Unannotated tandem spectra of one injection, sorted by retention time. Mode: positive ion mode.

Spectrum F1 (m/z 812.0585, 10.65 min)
184.073 [100]; 533.336 [10]; 591.372 [8]; 87.044 [7]; 200.120 [7]; 791.530 [7]; 792.552 [5]; 792.034 [5]; 475.283 [5]; 707.461 [5]

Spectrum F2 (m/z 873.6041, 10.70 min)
873.604 [100]; 184.073 [16]; 679.453 [2]; 871.699 [2]; 175.134 [2]; 505.342 [2]; 506.335 [2]; 870.711 [2]; 117.092 [2]; 870.561 [1]; 563.387 [1]; 621.427 [1]; 157.124 [1]

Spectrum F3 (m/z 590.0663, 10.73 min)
590.064 [100]; 587.549 [9]; 588.555 [9]

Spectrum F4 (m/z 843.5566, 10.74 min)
843.556 [100]; 475.292 [4]; 533.331 [3]; 184.069 [3]; 417.247 [3]; 649.416 [3]; 820.556 [2]; 841.667 [2]; 708.467 [2]; 591.373 [2]; 821.068 [2]; 200.117 [2]; 765.498 [2]; 841.082 [2]

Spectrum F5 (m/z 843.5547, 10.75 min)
843.557 [100]; 820.545 [3]; 533.332 [3]; 475.286 [3]; 184.074 [2]; 707.458 [2]; 591.375 [2]; 203.126 [2]; 359.203 [2]; 200.121 [2]; 649.408 [2]; 821.574 [2]; 821.059 [2]; 417.233 [2]

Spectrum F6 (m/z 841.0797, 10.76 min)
184.073 [100]; 87.043 [78]; 475.296 [70]; 533.328 [48]; 417.247 [47]; 707.457 [44]; 820.554 [43]; 200.123 [41]; 591.369 [39]; 823.547 [33]; 821.047 [28]; 765.500 [27]; 534.326 [26]; 399.233 [25]

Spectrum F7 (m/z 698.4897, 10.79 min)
698.487 [100]; 532.478 [2]

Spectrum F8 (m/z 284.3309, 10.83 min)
284.331 [100]; 228.895 [19]; 238.879 [11]; 116.971 [10]; 115.964 [9]; 233.899 [9]; 210.886 [8]; 256.888 [6]; 246.907 [6]; 220.869 [5]; 230.885 [5]; 192.873 [4]; 133.974 [4]; 253.903 [3]

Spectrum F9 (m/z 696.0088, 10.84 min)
693.472 [100]; 173.151 [82]; 694.438 [78]

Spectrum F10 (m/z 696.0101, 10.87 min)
693.495 [100]; 190.907 [86]

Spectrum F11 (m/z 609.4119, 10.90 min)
609.414 [100]; 607.521 [9]; 308.294 [5]; 607.397 [4]

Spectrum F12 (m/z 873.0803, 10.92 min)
873.078 [100]; 184.074 [7]; 591.373 [3]; 649.420 [3]; 417.251 [2]; 475.293 [2]; 533.329 [2]; 707.444 [2]; 765.502 [2]; 766.510 [2]; 849.574 [2]; 870.603 [2]; 87.045 [2]; 869.726 [2]

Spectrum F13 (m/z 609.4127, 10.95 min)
609.414 [100]; 447.288 [2]; 607.528 [2]; 607.744 [2]; 607.419 [2]; 505.341 [2]; 563.347 [2]; 389.255 [2]; 380.246 [1]

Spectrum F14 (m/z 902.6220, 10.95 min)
902.624 [100]; 505.339 [3]; 447.295 [3]; 186.122 [2]; 679.456 [2]; 563.377 [2]; 175.131 [1]; 873.070 [1]; 737.500 [1]; 853.585 [1]; 795.544 [1]; 680.454 [1]; 900.627 [1]; 331.214 [1]

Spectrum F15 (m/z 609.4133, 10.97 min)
609.412 [100]; 389.255 [3]; 447.303 [3]; 505.340 [2]; 342.217 [2]; 438.292 [1]

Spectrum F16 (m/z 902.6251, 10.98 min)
902.622 [100]; 679.456 [3]; 175.131 [2]; 505.332 [2]; 447.300 [2]; 186.127 [2]; 738.503 [2]; 244.167 [2]; 737.516 [1]; 117.092 [1]; 796.549 [1]; 233.175 [1]; 621.418 [1]; 215.144 [1]

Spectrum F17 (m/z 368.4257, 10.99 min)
368.426 [100]; 324.326 [24]; 325.330 [6]

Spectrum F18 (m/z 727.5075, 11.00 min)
727.508 [100]; 173.155 [2]; 115.112 [2]; 725.169 [2]; 725.473 [1]; 725.598 [1]; 231.200 [1]

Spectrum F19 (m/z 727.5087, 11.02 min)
727.507 [100]; 173.156 [2]; 725.151 [2]; 115.111 [1]; 685.432 [1]; 724.810 [1]; 725.456 [1]; 725.597 [1]

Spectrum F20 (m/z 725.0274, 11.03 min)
173.153 [100]; 115.111 [85]; 721.482 [57]

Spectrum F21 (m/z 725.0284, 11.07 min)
173.156 [100]; 721.495 [79]; 723.493 [75]; 115.111 [68]

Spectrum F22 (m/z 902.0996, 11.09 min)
902.100 [100]; 899.617 [3]; 649.409 [3]; 765.495 [3]; 475.283 [3]; 533.328 [2]; 707.459 [2]; 417.248 [2]; 899.117 [2]; 229.142 [1]; 592.372 [1]; 881.594 [1]; 87.047 [1]; 591.378 [1]

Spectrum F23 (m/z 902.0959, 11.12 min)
902.100 [100]; 417.245 [3]; 475.286 [3]; 649.412 [3]; 533.329 [2]; 899.621 [2]; 591.370 [2]; 157.121 [2]; 707.443 [2]; 900.120 [2]; 765.514 [2]; 823.546 [2]; 650.415 [2]; 87.045 [1]

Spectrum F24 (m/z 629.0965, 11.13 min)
629.096 [100]; 626.300 [3]

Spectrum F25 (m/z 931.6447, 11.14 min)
931.645 [100]; 186.123 [4]; 175.137 [3]; 117.092 [3]; 447.292 [3]; 902.092 [3]; 302.209 [2]

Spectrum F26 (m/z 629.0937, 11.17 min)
629.094 [100]; 447.300 [3]; 467.304 [3]; 585.532 [2]; 313.195 [2]; 525.352 [2]; 626.407 [1]; 505.335 [1]; 351.226 [1]; 409.265 [1]; 389.256 [1]; 627.430 [1]; 621.427 [1]

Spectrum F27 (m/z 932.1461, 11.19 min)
932.147 [100]; 930.625 [7]; 621.418 [2]; 679.467 [2]; 737.499 [2]; 389.250 [2]; 115.077 [2]; 447.296 [1]; 738.532 [1]; 795.544 [1]

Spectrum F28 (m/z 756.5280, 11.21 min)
756.530 [100]; 214.159 [3]; 753.486 [3]; 173.151 [2]

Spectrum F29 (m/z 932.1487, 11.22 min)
932.146 [100]; 930.618 [23]; 679.461 [2]; 157.104 [2]; 930.164 [2]; 233.175 [2]; 186.126 [2]; 505.328 [1]; 447.292 [1]; 853.582 [1]; 796.556 [1]; 795.543 [1]; 621.411 [1]; 215.139 [1]

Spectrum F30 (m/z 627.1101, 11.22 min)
624.035 [100]; 624.380 [24]; 447.297 [20]; 625.037 [20]; 621.419 [18]; 409.268 [17]; 467.808 [16]; 625.388 [16]; 438.288 [14]; 389.251 [14]; 542.008 [10]; 623.039 [10]; 331.208 [9]; 623.375 [9]

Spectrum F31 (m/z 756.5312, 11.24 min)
756.529 [100]; 173.150 [2]; 115.112 [2]; 753.498 [2]; 231.195 [1]

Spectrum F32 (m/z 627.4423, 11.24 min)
624.036 [100]; 624.381 [25]; 625.305 [20]; 409.273 [17]; 438.289 [15]; 612.747 [15]; 613.083 [15]; 447.285 [14]; 621.413 [13]; 625.407 [12]; 542.012 [11]; 625.062 [11]; 117.091 [11]; 351.226 [10]

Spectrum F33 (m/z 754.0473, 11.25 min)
173.154 [100]; 231.194 [44]; 751.460 [43]; 752.506 [34]

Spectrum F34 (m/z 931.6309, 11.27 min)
931.633 [100]; 591.371 [4]; 417.248 [2]; 117.091 [2]; 649.411 [2]; 707.458 [2]; 929.121 [2]; 563.379 [2]; 928.142 [2]; 650.412 [2]; 823.539 [2]; 157.125 [2]; 389.250 [2]; 533.328 [2]

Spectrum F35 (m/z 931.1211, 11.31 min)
931.119 [100]; 928.634 [2]; 765.501 [2]; 591.361 [2]; 929.126 [2]; 707.449 [2]; 87.046 [2]; 649.415 [2]; 823.536 [2]; 533.332 [2]; 928.139 [1]; 881.589 [1]; 475.287 [1]; 200.119 [1]

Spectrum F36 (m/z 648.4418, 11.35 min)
648.445 [100]; 645.497 [4]; 621.413 [3]

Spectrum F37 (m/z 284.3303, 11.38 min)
284.331 [100]; 228.894 [14]; 210.883 [11]; 220.873 [7]; 251.911 [5]; 115.966 [5]; 233.900 [4]; 133.976 [4]; 116.971 [4]; 256.888 [3]; 230.894 [3]; 238.876 [3]; 246.909 [3]; 192.872 [3]

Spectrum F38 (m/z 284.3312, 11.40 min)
284.332 [100]; 228.893 [13]; 210.885 [10]; 116.969 [6]; 238.881 [6]; 220.869 [6]; 192.876 [6]; 212.878 [5]; 233.902 [5]; 133.974 [4]; 115.964 [4]; 230.878 [4]; 235.895 [4]; 256.891 [3]

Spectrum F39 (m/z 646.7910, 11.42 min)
409.266 [100]; 621.416 [77]; 467.309 [68]; 438.294 [67]; 380.247 [58]; 563.378 [58]; 342.727 [57]; 555.380 [49]; 505.339 [48]; 447.285 [46]; 622.420 [44]; 644.462 [43]; 117.090 [42]; 380.743 [41]

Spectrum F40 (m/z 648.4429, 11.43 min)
648.441 [100]; 621.420 [2]; 438.285 [2]; 505.340 [2]; 467.311 [1]; 380.247 [1]; 447.292 [1]; 646.433 [1]; 646.654 [1]; 313.200 [1]; 646.697 [1]; 632.421 [1]; 331.214 [1]; 233.172 [1]

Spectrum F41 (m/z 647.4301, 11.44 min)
647.425 [100]; 563.387 [15]; 447.292 [14]; 632.424 [12]; 409.264 [11]; 467.315 [10]; 409.772 [8]; 380.253 [8]; 438.287 [8]; 389.249 [8]; 645.481 [7]; 117.091 [6]; 632.094 [6]; 505.342 [6]

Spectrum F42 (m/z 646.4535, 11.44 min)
621.417 [100]; 632.425 [86]; 409.268 [82]; 505.336 [73]; 389.249 [69]; 563.373 [69]; 438.290 [67]; 643.469 [61]; 380.246 [57]; 447.305 [49]; 467.318 [49]; 475.291 [48]; 496.327 [48]; 622.409 [45]

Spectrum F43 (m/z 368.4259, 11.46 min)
368.425 [100]; 324.327 [29]; 325.330 [5]

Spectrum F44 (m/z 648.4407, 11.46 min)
648.442 [100]; 438.287 [2]; 505.335 [2]; 389.248 [1]; 563.376 [1]; 646.106 [1]; 409.265 [1]; 409.771 [1]; 117.090 [1]; 438.788 [1]; 646.670 [1]; 313.201 [1]; 632.086 [1]; 447.290 [1]

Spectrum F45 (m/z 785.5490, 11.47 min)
785.550 [100]; 783.875 [8]; 783.539 [5]; 173.152 [3]; 231.192 [2]; 783.630 [2]; 184.074 [1]; 679.448 [1]

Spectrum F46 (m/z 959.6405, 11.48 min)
959.638 [100]; 533.333 [4]; 957.669 [3]; 591.372 [3]; 707.464 [3]; 417.246 [2]; 649.416 [2]; 881.577 [2]; 795.542 [2]; 175.133 [2]; 203.132 [2]; 621.416 [2]; 679.452 [2]; 186.124 [2]

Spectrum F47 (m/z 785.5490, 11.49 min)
785.549 [100]; 783.535 [7]; 783.876 [4]; 115.111 [2]; 645.483 [2]; 117.091 [1]

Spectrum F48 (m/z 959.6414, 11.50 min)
959.642 [100]; 957.154 [4]; 823.530 [4]; 957.671 [2]; 765.500 [2]; 533.329 [2]; 937.129 [2]; 591.376 [2]; 649.422 [2]; 87.046 [2]; 447.299 [2]; 157.121 [2]; 475.287 [2]; 200.122 [2]

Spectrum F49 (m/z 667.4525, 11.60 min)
667.449 [100]; 664.429 [15]; 665.470 [9]; 311.294 [8]; 664.946 [7]; 476.286 [6]; 438.292 [5]; 665.533 [5]; 496.325 [4]

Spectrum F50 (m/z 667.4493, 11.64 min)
667.450 [100]; 651.771 [4]; 664.435 [4]; 651.445 [3]; 665.441 [3]; 283.265 [3]; 311.300 [2]; 510.324 [2]; 652.118 [2]; 621.408 [2]; 651.387 [2]

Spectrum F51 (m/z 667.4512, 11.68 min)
667.450 [100]; 651.770 [3]; 651.440 [2]; 380.245 [2]; 652.108 [2]; 664.938 [1]; 652.442 [1]; 664.465 [1]; 311.294 [1]; 533.334 [1]; 665.457 [1]; 87.044 [1]; 475.284 [1]; 525.350 [1]

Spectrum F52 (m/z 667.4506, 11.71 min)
667.451 [100]; 651.440 [2]; 496.335 [2]; 651.764 [1]; 652.109 [1]; 664.429 [1]; 563.387 [1]; 649.418 [1]; 447.297 [1]; 621.424 [1]; 313.199 [1]; 380.246 [1]; 505.332 [1]; 87.044 [1]

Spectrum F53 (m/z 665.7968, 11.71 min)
447.297 [100]; 311.292 [86]; 409.273 [84]; 663.471 [81]; 467.809 [80]; 652.419 [65]; 652.101 [65]; 475.292 [64]; 651.762 [62]; 175.133 [61]; 313.201 [59]; 505.336 [55]; 651.446 [55]; 496.330 [51]

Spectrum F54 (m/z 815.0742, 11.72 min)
815.071 [100]; 173.159 [3]

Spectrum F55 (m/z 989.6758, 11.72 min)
989.675 [100]; 649.415 [4]; 707.431 [3]; 310.271 [3]

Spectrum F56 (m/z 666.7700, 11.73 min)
666.773 [100]; 409.269 [8]; 651.434 [7]; 651.780 [7]; 447.289 [7]; 652.106 [7]; 505.334 [6]; 311.299 [6]; 380.246 [6]; 438.292 [5]; 664.453 [4]; 467.808 [4]; 475.285 [4]; 342.219 [3]

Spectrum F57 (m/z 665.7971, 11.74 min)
663.464 [100]; 651.766 [95]; 438.285 [77]; 651.430 [54]; 496.830 [50]; 380.241 [49]; 510.555 [46]; 467.310 [44]; 505.337 [41]; 157.123 [38]; 389.252 [38]; 525.851 [37]; 371.252 [36]; 621.428 [35]

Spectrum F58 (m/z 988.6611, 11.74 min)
988.660 [100]; 986.685 [6]; 591.379 [5]; 707.444 [4]; 986.178 [4]; 157.121 [4]; 505.333 [3]

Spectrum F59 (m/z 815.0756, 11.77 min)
815.072 [100]; 813.539 [2]; 134.998 [2]; 115.112 [1]; 185.136 [1]; 812.525 [1]

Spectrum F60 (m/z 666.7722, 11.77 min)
666.771 [100]; 664.442 [13]; 663.469 [13]; 495.261 [12]; 447.295 [11]; 651.440 [9]; 311.294 [8]; 496.270 [8]; 651.769 [7]; 607.393 [7]; 505.336 [7]; 664.957 [7]; 496.337 [7]; 646.429 [6]

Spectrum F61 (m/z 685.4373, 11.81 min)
685.437 [100]

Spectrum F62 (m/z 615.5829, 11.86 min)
615.581 [100]; 615.443 [2]

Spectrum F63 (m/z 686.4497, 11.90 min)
686.451 [100]; 670.786 [7]; 671.120 [5]; 683.377 [4]; 683.429 [4]; 684.446 [3]; 684.380 [2]; 481.308 [2]; 671.785 [2]; 423.270 [2]; 649.409 [2]; 475.283 [1]; 568.378 [1]

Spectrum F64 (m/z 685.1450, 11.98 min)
683.441 [100]; 683.374 [96]; 670.786 [82]; 671.455 [69]; 559.518 [53]; 679.467 [49]; 671.117 [41]; 447.291 [36]; 186.125 [34]; 680.461 [32]; 525.339 [31]; 683.544 [30]

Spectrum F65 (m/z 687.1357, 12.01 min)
687.137 [100]; 685.435 [10]; 505.338 [2]; 409.263 [2]; 670.777 [2]; 563.382 [2]; 685.370 [2]; 447.296 [2]; 671.123 [1]; 679.466 [1]; 467.308 [1]; 438.290 [1]; 135.004 [1]; 351.227 [1]

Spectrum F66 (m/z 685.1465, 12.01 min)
683.379 [100]; 671.459 [66]; 671.115 [60]; 467.309 [53]; 135.003 [50]; 438.290 [50]; 409.270 [48]; 447.286 [43]; 554.894 [43]; 670.757 [43]; 496.325 [36]; 681.561 [35]; 505.339 [34]

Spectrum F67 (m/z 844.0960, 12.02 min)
844.091 [100]; 173.157 [3]

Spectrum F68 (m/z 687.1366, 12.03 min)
687.136 [100]; 685.442 [8]; 670.784 [2]; 467.310 [2]; 409.263 [2]; 671.456 [1]; 671.113 [1]; 447.300 [1]; 389.252 [1]; 684.436 [1]; 380.252 [1]; 505.340 [1]; 679.448 [1]; 438.284 [1]

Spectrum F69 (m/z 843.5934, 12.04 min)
843.590 [100]; 841.680 [2]; 841.635 [2]

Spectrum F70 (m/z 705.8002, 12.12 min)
705.801 [100]; 687.139 [9]; 686.798 [9]; 690.139 [6]; 690.452 [6]; 690.802 [6]; 687.478 [4]

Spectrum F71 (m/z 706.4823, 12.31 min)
706.483 [100]; 704.489 [2]; 351.226 [2]; 505.334 [2]; 690.450 [2]; 313.197 [1]; 525.349 [1]

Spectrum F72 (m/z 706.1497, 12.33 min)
706.147 [100]; 704.466 [3]; 496.327 [3]; 554.875 [3]; 621.423 [2]; 438.288 [2]; 703.434 [2]; 690.119 [1]; 410.266 [1]; 526.360 [1]

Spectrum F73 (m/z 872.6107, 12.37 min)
872.611 [100]; 173.152 [3]

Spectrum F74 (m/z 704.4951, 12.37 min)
702.537 [100]; 670.449 [94]; 621.421 [88]; 380.245 [83]; 467.809 [78]; 505.343 [75]

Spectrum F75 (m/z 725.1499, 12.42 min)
725.148 [100]; 706.144 [11]; 706.811 [10]; 706.486 [9]; 685.432 [8]; 710.145 [8]; 709.482 [8]; 686.451 [6]; 135.002 [5]; 655.429 [5]; 423.265 [5]

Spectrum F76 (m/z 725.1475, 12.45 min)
725.149 [100]; 685.431 [10]; 723.465 [9]; 706.477 [8]; 710.153 [6]; 709.462 [5]; 707.478 [5]; 452.280 [5]; 709.805 [5]; 87.045 [4]; 706.817 [4]; 686.444 [4]

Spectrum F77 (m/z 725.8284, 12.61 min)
725.832 [100]; 685.441 [13]; 686.447 [6]

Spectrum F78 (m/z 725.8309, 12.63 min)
725.830 [100]; 686.436 [6]; 685.431 [5]

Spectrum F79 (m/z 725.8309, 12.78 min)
725.831 [100]; 685.437 [6]; 409.782 [2]; 438.287 [2]; 505.335 [2]

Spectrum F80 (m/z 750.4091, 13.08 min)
709.382 [100]; 711.383 [50]; 710.383 [48]; 712.383 [17]

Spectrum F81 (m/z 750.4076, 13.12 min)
709.382 [100]; 711.381 [59]; 710.387 [51]; 712.383 [14]; 184.073 [13]

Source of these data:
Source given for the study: food metagenome
Acquired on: maXis
Material: Mackerel_raw
Extract: ethanol-water (19:1)
Method: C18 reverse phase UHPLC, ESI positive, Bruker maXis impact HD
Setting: solid material, frozen
Dataset: GFOP - Food - Beverage - Data set 1
